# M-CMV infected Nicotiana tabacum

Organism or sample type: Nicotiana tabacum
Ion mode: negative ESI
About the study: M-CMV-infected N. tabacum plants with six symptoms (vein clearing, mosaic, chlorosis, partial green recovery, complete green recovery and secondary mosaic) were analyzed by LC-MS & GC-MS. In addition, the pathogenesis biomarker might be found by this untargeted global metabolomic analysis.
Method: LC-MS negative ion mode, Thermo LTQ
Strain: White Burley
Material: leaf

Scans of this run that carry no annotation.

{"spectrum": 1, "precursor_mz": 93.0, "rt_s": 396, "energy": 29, "msms": [[92.8,1.00],[91.7,0.09]]}

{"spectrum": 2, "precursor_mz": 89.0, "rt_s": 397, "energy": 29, "msms": [[88.8,1.00],[87.8,0.13]]}

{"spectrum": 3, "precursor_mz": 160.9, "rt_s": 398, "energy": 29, "msms": [[116.8,1.00],[100.7,0.99],[130.8,0.67],[132.9,0.66],[72.7,0.29],[160.9,0.24],[88.7,0.22],[142.9,0.16],[112.9,0.15],[114.7,0.14]]}

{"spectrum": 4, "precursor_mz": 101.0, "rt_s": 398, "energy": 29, "msms": [[100.8,1.00],[81.7,0.03],[82.9,0.01]]}

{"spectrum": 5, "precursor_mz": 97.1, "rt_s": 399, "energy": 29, "msms": [[96.8,1.00],[52.7,0.02]]}

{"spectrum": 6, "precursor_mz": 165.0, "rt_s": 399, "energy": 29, "msms": [[102.0,1.00],[136.8,0.82],[148.8,0.44],[146.9,0.38],[101.3,0.25],[135.9,0.24],[165.0,0.24],[120.9,0.24],[133.0,0.23],[74.0,0.21]]}

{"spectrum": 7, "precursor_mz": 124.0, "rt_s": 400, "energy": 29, "msms": [[61.7,1.00],[79.7,0.75],[123.8,0.31],[104.8,0.13],[79.1,0.08],[103.8,0.06],[105.9,0.03],[91.9,0.03],[59.8,0.03]]}

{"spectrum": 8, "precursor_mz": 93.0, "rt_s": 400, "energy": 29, "msms": [[92.8,1.00],[73.8,0.01],[61.9,0.01],[75.9,0.01]]}

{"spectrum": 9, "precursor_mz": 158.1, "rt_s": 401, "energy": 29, "msms": [[158.1,1.00],[112.9,0.01],[128.9,0.01],[138.9,0.01],[113.9,0.01]]}

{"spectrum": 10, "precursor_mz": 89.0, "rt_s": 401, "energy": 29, "msms": [[88.8,1.00],[87.9,0.14]]}

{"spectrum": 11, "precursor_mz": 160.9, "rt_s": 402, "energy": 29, "msms": [[100.7,1.00],[117.0,0.76],[130.8,0.56],[132.7,0.42],[161.0,0.24],[142.8,0.21],[116.3,0.19],[72.8,0.18],[112.9,0.16],[96.9,0.11]]}

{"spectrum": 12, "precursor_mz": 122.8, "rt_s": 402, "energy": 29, "msms": [[122.9,1.00],[104.9,0.06],[77.8,0.06],[59.8,0.06],[103.9,0.03],[79.8,0.02],[93.8,0.02],[94.9,0.01],[92.9,0.01],[103.0,0.01]]}
